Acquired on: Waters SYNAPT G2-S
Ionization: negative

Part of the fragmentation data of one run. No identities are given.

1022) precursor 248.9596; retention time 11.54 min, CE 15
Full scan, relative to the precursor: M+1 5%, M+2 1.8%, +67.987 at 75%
[
207.0669,545
207.9928,485
223.0509,1000
224.3370,636
]

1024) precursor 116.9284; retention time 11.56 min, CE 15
[
99.9279,560
116.9275,1000
]

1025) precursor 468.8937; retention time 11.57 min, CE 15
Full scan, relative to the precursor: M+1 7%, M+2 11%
[
97.0046,108
99.9257,91
112.9855,1000
114.9979,85
180.9735,159
266.1534,159
274.8854,119
289.0234,210
353.1852,97
433.1458,119
]

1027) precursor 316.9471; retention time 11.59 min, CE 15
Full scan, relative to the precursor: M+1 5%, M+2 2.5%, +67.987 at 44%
[
72.9503,287
99.0028,309
100.9324,170
112.9846,1000
121.1400,371
170.0333,149
172.8489,255
175.1195,149
185.9770,160
196.9039,213
198.0389,170
199.8506,202
220.9496,202
222.0669,213
222.9334,170
235.9338,309
237.1819,362
276.0990,309
302.2494,245
302.8046,394
307.3189,351
]

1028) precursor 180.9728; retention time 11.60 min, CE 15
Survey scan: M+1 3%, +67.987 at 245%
[
131.0405,1000
]

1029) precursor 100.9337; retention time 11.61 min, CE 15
[
91.9218,1000
]

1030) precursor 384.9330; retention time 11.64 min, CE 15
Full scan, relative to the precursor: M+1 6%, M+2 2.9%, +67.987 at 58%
[
112.9867,1000
113.9912,214
116.9279,443
134.8955,400
171.9989,257
179.0206,286
183.0212,243
202.9664,286
225.0551,571
]

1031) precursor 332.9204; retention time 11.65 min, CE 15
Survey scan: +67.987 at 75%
[
118.9243,387
138.9108,468
171.0074,387
204.0079,1000
244.0010,355
264.0053,290
274.9994,371
]

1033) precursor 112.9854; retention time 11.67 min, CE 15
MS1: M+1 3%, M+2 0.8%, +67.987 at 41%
[
51.2545,541
55.7470,946
61.7631,648
70.9997,1000
98.7529,432
99.3381,676
]

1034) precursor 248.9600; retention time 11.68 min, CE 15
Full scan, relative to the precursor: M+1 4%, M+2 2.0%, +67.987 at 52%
[
169.0652,1000
234.1141,1000
]

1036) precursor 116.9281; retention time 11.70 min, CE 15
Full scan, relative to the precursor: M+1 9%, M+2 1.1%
[
99.9247,1000
]

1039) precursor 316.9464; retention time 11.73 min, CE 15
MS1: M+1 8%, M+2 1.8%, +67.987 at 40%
[
76.8710,151
78.0924,191
86.0573,243
98.9746,368
102.9307,112
112.9855,1000
115.0410,191
140.9929,164
144.1467,151
162.1907,303
172.0506,237
172.2223,335
199.9812,151
200.8571,157
232.0686,204
249.0152,99
252.7598,132
267.2745,118
273.3063,132
274.8564,145
277.2178,138
294.7622,118
304.0694,125
306.8806,138
]

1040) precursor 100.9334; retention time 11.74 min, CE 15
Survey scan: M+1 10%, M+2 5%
[
100.9258,1000
100.9324,958
]

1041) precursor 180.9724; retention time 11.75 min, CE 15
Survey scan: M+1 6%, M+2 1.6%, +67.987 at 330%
[
114.9334,1000
]

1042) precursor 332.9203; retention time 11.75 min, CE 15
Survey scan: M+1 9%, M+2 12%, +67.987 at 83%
[
89.0260,411
99.9276,419
112.9850,1000
129.9751,628
184.8621,372
223.1735,977
]

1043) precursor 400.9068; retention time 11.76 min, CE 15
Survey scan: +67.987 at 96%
[
112.9849,1000
136.9170,188
197.0243,262
354.1681,275
]

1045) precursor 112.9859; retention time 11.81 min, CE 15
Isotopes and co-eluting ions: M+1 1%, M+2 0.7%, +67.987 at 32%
[
52.9427,733
74.0669,500
80.9678,1000
99.9271,967
]

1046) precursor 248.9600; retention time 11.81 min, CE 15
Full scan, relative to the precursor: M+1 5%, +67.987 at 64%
[
112.9857,882
123.9500,1000
177.0884,717
]

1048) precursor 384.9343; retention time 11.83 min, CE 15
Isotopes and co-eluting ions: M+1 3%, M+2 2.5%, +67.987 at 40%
[
84.9903,768
112.9860,1000
124.8864,357
138.9065,768
152.0828,286
167.0282,250
209.0825,320
217.9773,250
352.7793,554
]

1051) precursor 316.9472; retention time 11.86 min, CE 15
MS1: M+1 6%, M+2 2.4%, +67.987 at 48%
[
92.0048,371
99.9270,645
100.9348,290
112.1454,355
112.9857,484
121.8835,274
121.9655,274
174.0420,242
186.8829,564
193.0508,597
197.8318,371
207.9096,629
210.8009,419
223.8371,387
240.1339,452
243.7888,339
255.1929,1000
291.8612,339
304.9987,452
306.2833,355
]

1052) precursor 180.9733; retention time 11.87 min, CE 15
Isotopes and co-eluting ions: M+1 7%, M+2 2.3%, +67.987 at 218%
[
89.6177,1000
152.0345,811
157.0539,811
]

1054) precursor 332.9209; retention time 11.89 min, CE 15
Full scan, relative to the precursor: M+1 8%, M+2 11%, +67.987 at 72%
[
112.9884,893
227.2013,607
233.9712,786
238.1383,607
245.0346,1000
265.0474,786
]

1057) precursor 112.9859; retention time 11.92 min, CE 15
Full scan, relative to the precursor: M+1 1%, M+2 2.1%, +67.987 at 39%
[
60.9396,215
63.9653,368
99.9251,1000
110.8652,231
]

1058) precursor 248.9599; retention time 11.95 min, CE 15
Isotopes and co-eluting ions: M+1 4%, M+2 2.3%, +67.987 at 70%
[
60.8651,938
204.1103,938
238.3041,1000
]

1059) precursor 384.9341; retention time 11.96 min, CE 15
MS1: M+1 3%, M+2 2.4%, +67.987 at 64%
[
64.9459,205
95.9767,301
112.9845,1000
114.9344,434
185.0067,337
221.2406,265
248.9575,253
316.9279,169
360.2356,723
]

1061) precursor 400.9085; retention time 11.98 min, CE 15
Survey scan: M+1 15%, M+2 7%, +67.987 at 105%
[
112.9866,1000
192.9577,330
252.8173,160
292.1495,160
357.2007,352
]

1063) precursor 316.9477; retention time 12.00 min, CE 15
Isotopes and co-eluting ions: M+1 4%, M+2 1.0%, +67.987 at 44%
[
50.9411,297
55.9090,438
99.0243,342
112.9861,359
114.9871,1000
134.1037,406
146.0568,359
153.9109,280
154.1375,281
159.9453,250
163.0074,250
163.1310,312
181.0464,297
226.0519,266
238.2897,219
]

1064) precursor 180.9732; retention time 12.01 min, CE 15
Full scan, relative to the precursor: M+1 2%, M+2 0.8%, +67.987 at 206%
[
99.9245,1000
]

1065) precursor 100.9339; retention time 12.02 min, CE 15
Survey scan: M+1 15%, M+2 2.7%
[
83.9304,1000
]

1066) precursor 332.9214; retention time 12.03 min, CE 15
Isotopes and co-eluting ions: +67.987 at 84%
[
112.9848,365
113.9889,308
174.0203,289
251.0143,1000
277.0922,769
]

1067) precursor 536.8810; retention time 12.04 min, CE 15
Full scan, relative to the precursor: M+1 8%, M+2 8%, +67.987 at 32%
[
112.9814,283
112.9861,1000
180.9729,220
246.9679,140
265.1423,146
267.7077,122
305.9863,214
434.1756,128
435.1436,92
512.2006,92
]

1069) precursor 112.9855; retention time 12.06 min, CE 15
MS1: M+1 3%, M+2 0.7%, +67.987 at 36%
[
56.9878,235
58.0970,259
62.4963,346
63.6092,478
73.7139,1000
75.8900,395
76.1231,210
83.3552,568
85.1421,420
85.3148,271
91.2358,210
94.4043,256
98.5311,444
100.9949,333
]

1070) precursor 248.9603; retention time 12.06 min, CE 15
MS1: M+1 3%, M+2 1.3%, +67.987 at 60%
[
80.9444,268
99.9238,250
112.9849,1000
120.9478,250
234.1117,286
235.0590,696
]

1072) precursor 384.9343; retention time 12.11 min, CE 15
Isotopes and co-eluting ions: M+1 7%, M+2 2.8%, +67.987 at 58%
[
112.9859,1000
140.9011,203
144.8722,283
148.9802,297
247.2873,365
293.9870,311
316.2566,608
316.7565,500
319.1032,378
340.2037,311
]

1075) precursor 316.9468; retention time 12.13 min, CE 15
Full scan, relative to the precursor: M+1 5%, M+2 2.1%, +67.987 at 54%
[
112.9842,850
131.9161,600
148.9885,333
149.8319,317
168.8278,333
191.0502,250
196.0436,633
201.8096,583
205.0063,500
216.9697,500
245.8755,433
251.2024,250
255.1458,317
255.1966,350
258.8982,283
276.0496,683
276.1956,617
295.7948,1000
301.6878,267
302.8787,383
306.1759,867
310.9720,233
312.0407,483
315.2056,317
]

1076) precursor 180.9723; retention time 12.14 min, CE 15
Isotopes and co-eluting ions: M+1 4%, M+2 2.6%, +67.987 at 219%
[
161.0035,1000
]

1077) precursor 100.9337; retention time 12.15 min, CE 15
[
83.9310,1000
]

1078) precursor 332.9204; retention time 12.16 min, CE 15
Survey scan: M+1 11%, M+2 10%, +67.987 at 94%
[
112.9835,977
116.9295,395
164.0346,442
209.8528,419
224.1774,372
252.0508,1000
264.8570,954
273.9895,349
]

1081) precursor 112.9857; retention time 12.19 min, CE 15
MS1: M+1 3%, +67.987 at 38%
[
51.9010,1000
54.0423,225
57.4530,479
60.2311,296
61.5412,211
62.6832,420
66.5082,268
70.8248,690
96.3525,253
97.8443,211
106.3234,197
110.2646,338
]

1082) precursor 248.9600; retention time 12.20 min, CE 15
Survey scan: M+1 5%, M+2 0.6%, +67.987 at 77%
[
77.0383,1000
162.9908,484
206.9838,452
]

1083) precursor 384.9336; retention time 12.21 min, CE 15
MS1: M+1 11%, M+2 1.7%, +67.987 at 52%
[
94.9187,77
112.9855,1000
116.9296,77
180.8978,72
207.1742,144
232.9489,129
245.9496,77
254.8247,123
291.1117,149
369.1870,72
]

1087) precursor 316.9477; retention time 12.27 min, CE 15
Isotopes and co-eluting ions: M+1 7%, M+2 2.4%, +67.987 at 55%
[
100.0442,309
110.9304,325
112.9842,562
112.9887,1000
121.0657,585
123.0433,390
136.9425,486
148.9822,456
152.0668,504
158.0405,423
167.0325,374
167.9640,260
168.9871,325
169.2037,341
181.0728,325
188.8294,423
199.8548,342
216.0531,732
231.0444,488
264.9072,325
274.8763,504
283.2802,683
286.8709,504
295.0607,618
]

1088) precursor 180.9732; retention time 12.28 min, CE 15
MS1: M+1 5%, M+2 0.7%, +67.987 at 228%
[
145.2146,1000
]

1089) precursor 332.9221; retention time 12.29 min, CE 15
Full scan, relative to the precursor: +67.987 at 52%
[
141.0897,729
145.0398,500
177.1261,941
180.0447,1000
317.0415,441
]

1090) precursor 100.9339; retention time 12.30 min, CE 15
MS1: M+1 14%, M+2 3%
[
100.9348,1000
]

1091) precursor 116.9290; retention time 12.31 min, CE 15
[
100.9260,1000
]

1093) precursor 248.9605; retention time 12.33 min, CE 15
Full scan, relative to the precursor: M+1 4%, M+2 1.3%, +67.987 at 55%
[
99.9249,917
111.9004,639
112.9834,444
161.8908,639
178.8065,583
184.1571,639
205.9342,1000
223.0602,417
229.7663,417
]

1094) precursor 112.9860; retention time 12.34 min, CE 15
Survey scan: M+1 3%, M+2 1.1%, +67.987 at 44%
[
58.0656,1000
]

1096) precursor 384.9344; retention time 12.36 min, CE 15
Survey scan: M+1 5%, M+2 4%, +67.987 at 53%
[
94.9284,517
113.9871,957
167.1427,1000
239.0968,896
]

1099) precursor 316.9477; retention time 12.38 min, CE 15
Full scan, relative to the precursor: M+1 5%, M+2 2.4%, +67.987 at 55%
[
53.8946,380
106.0700,437
111.1209,211
116.8951,394
149.8464,211
183.0292,789
193.1935,549
193.8798,366
211.0851,493
215.0509,437
218.1856,437
230.2897,296
234.0824,282
236.2831,282
255.0133,423
271.8856,1000
276.0516,507
291.0210,535
301.0712,282
303.0567,408
]

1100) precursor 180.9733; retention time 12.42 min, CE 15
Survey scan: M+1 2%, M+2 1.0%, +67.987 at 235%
[
120.8973,1000
156.0556,421
172.4554,575
]
